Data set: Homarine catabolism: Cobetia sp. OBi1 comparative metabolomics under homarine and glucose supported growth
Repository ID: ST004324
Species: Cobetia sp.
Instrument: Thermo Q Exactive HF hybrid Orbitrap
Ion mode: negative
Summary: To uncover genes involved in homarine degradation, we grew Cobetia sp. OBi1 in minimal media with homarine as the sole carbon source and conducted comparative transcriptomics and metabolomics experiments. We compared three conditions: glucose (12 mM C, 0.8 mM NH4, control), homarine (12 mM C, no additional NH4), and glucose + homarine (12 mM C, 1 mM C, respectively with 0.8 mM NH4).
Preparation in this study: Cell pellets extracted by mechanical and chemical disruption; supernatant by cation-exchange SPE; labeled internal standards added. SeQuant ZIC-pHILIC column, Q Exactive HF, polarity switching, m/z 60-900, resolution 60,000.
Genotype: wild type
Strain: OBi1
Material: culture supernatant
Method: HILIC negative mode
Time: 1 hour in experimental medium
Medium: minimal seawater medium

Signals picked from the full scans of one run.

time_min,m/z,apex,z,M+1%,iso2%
10.20,248.080,8.9e4,-,-,-
10.20,200.997,8.5e4,-,-,-
10.20,114.935,6.8e4,-,-,-
10.22,157.011,1.4e5,-,-,-
10.22,312.900,1.3e5,-,-,-
10.22,337.907,8.6e4,-,-,-
10.22,184.062,7.3e4,-,-,-
10.23,227.133,1.0e5,-,-,-
10.23,391.909,7.3e4,-,-,-
10.25,188.939,7.5e4,-,-,-
10.25,152.035,6.1e4,-,-,-
10.26,66.009,3.2e5,-,-,-
10.28,134.972,8.1e4,-,-,-
10.29,258.922,8.7e4,-,-,-
10.29,109.941,6.5e4,-,-,-
10.29,203.998,5.7e4,-,-,-
10.31,167.057,7.3e4,-,-,-
10.31,161.083,7.3e4,-,-,-
10.33,92.024,5.0e5,-,-,-
10.33,131.036,4.1e5,-,-,-
10.33,107.043,3.5e5,-,-,-
10.33,171.067,3.5e5,-,-,-
10.33,157.051,3.1e5,-,-,-
10.33,133.051,3.0e5,-,-,-
10.33,107.024,1.7e5,-,-,-
10.33,108.056,1.2e5,-,-,-
10.33,191.057,9.5e4,-,-,-
10.33,191.093,7.6e4,-,-,-
10.33,164.082,7.5e4,-,-,-
10.33,139.050,6.6e4,-,-,-
10.33,123.901,6.5e4,-,-,-
10.34,61.001,3.4e5,-,-,-
10.34,122.032,2.4e5,-,-,-
10.34,162.067,2.1e5,-,-,-
10.34,336.899,1.1e5,-,-,-
10.34,61.017,9.3e4,-,-,-
10.34,133.040,8.6e4,-,-,-
10.34,283.630,8.3e4,-,-,-
10.34,104.024,6.9e4,-,-,-
10.34,160.062,6.7e4,-,-,-
10.34,158.016,6.0e4,-,-,-
10.36,249.970,9.1e4,-,-,-
10.36,136.936,7.2e4,-,-,-
10.37,194.940,4.1e5,-,-,-
10.37,146.035,1.1e5,-,-,-
10.37,61.027,8.4e4,-,-,-
10.37,123.019,5.9e4,-,-,-
10.37,221.154,5.5e4,-,-,-
10.39,227.202,7.1e4,-,-,-
10.41,155.059,2.8e5,-,-,-
10.41,72.992,1.2e5,-,-,-
10.44,156.943,2.3e5,-,-,-
10.44,122.967,5.6e4,-,-,-
10.45,129.030,6.3e4,-,-,-
10.45,144.975,5.2e4,-,-,-
10.47,143.071,5.6e4,-,-,-
10.48,186.078,3.0e5,-,-,-
10.48,152.046,1.1e5,-,-,-
10.48,332.885,9.6e4,-,-,-
10.48,225.089,9.5e4,-,-,-
10.48,188.939,6.2e4,-,-,-
10.50,122.035,2.8e5,-,-,-
10.50,108.019,1.9e5,-,-,-
10.50,174.962,1.5e5,-,-,-
10.50,96.008,9.5e4,-,-,-
10.50,134.972,7.5e4,-,-,-
10.50,133.059,6.4e4,-,-,-
10.56,294.889,6.7e4,-,-,-
10.59,133.051,2.9e5,-,-,-
10.59,166.062,9.4e4,-,-,-
10.59,164.082,9.0e4,-,-,-
10.61,114.004,2.0e5,-,-,-
10.61,90.009,1.8e5,-,-,-
10.61,129.055,8.0e4,-,-,-
10.61,158.016,5.7e4,-,-,-
10.64,184.062,8.8e4,-,-,-
10.64,96.969,5.5e4,-,-,-
10.65,173.046,1.5e5,-,-,-
10.67,91.058,3.1e5,-,-,-
10.67,350.045,1.2e5,-,-,-
10.67,227.132,9.8e4,-,-,-
10.67,525.007,7.9e4,-,-,-
10.69,145.061,2.6e5,-,-,-
10.69,413.054,1.2e5,-,-,-
10.69,69.008,8.6e4,-,-,-
10.69,248.080,7.3e4,-,-,-
10.69,480.961,6.3e4,-,-,-
10.69,152.035,5.7e4,-,-,-
10.70,429.019,1.3e5,-,-,-
10.72,61.001,2.3e5,-,-,-
10.73,116.024,1.5e5,-,-,-
10.73,119.060,9.4e4,-,-,-
10.73,135.067,7.4e4,-,-,-
10.75,76.987,9.0e4,-,-,-
10.76,82.029,4.4e5,-,-,-
10.76,112.039,9.9e4,-,-,-
10.76,395.006,5.4e4,-,-,-
10.78,200.997,8.1e4,-,-,-
10.79,206.163,6.4e4,-,-,-
10.79,133.059,6.4e4,-,-,-
10.81,181.014,3.7e5,-,-,-
10.81,141.000,3.0e5,-,-,-
10.81,373.024,1.9e5,-,-,-
10.81,172.007,9.7e4,-,-,-
10.81,473.283,7.9e4,-,-,-
10.81,147.029,7.8e4,-,-,-
10.82,93.034,3.7e5,-,-,-
10.82,177.078,2.2e5,-,-,-
10.82,161.045,2.2e5,-,-,-
10.82,172.062,2.0e5,-,-,-
10.82,101.023,1.8e5,-,-,-
10.82,215.068,1.3e5,-,-,-
10.82,93.019,1.1e5,-,-,-
10.82,129.091,1.0e5,-,-,-
10.82,166.062,1.0e5,-,-,-
10.82,210.932,7.7e4,-,-,-
10.82,96.969,7.1e4,-,-,-
10.82,567.012,6.7e4,-,-,-
10.82,135.035,5.4e4,-,-,-
10.84,89.023,1.7e5,-,-,-
10.84,158.016,1.2e5,-,-,-
10.84,61.036,9.8e4,-,-,-
10.84,122.967,7.4e4,-,-,-
10.84,124.028,6.4e4,-,-,-
10.86,220.976,1.1e5,-,-,-
10.86,258.922,1.0e5,-,-,-
10.87,184.062,1.6e5,-,-,-
10.87,71.013,1.6e5,-,-,-
10.87,243.100,1.3e5,-,-,-
10.87,164.082,1.0e5,-,-,-
10.87,137.024,6.2e4,-,-,-
10.87,104.024,5.6e4,-,-,-
10.89,490.036,8.7e4,-,-,-
10.89,179.056,7.6e4,-,-,-
10.90,124.051,2.5e5,-,-,-
10.90,294.889,8.9e4,-,-,-
10.90,227.128,8.8e4,-,-,-
10.92,118.040,5.1e5,-,-,-
10.92,157.051,5.0e5,-,-,-
10.92,136.051,5.0e5,-,-,-
10.92,123.055,4.5e5,-,-,-
10.92,66.009,4.2e5,-,-,-
10.92,107.024,4.0e5,-,-,-
10.92,133.051,3.9e5,-,-,-
10.92,175.062,3.5e5,-,-,-
10.92,122.035,3.5e5,-,-,-
10.92,162.067,3.0e5,-,-,-
10.92,198.078,2.9e5,-,-,-
10.92,147.067,2.8e5,-,-,-
10.92,138.067,2.8e5,-,-,-
10.92,160.051,2.4e5,-,-,-
10.92,149.046,2.4e5,-,-,-
10.92,146.072,2.2e5,-,-,-
10.92,200.094,2.0e5,-,-,-
10.92,135.055,1.9e5,-,-,-
10.92,216.089,1.7e5,-,-,-
10.92,202.073,1.7e5,-,-,-
10.92,116.024,1.7e5,-,-,-
10.92,228.089,1.7e5,-,-,-
10.92,201.078,1.6e5,-,-,-
10.92,134.071,1.4e5,-,-,-
10.92,158.046,1.4e5,-,-,-
10.92,164.046,1.3e5,-,-,-
10.92,191.094,1.2e5,-,-,-
10.92,183.067,1.2e5,-,-,-
10.92,133.059,1.1e5,-,-,-
10.92,174.078,9.9e4,-,-,-
10.92,127.050,9.6e4,-,-,-
10.92,119.061,9.4e4,-,-,-
10.92,113.023,9.2e4,-,-,-
10.92,203.093,8.9e4,-,-,-
10.92,139.051,8.5e4,-,-,-
10.92,134.972,7.2e4,-,-,-
10.93,212.876,1.5e5,-,-,-
10.93,190.073,1.4e5,-,-,-
10.93,100.003,9.0e4,-,-,-
10.93,211.074,7.7e4,-,-,-
10.93,160.062,7.0e4,-,-,-
10.95,157.011,1.6e5,-,-,-
10.95,84.019,9.8e4,-,-,-
10.95,239.140,9.5e4,-,-,-
10.96,94.004,1.1e5,-,-,-
10.96,158.072,1.1e5,-,-,-
10.96,123.019,9.2e4,-,-,-
10.96,61.027,9.0e4,-,-,-
10.96,165.078,8.7e4,-,-,-
10.96,215.083,8.4e4,-,-,-
10.96,158.016,6.7e4,-,-,-
10.96,135.035,5.9e4,-,-,-
10.98,132.029,8.3e4,-,-,-
10.98,337.907,7.0e4,-,-,-
10.99,125.035,1.6e5,-,-,-
10.99,414.876,6.6e4,-,-,-
11.01,206.163,8.6e4,-,-,-
11.01,391.909,7.3e4,-,-,-
11.01,123.956,5.6e4,-,-,-
11.03,157.061,3.9e5,-,-,-
11.03,133.040,1.1e5,-,-,-
11.03,188.939,6.2e4,-,-,-
11.06,242.997,1.7e5,-,-,-
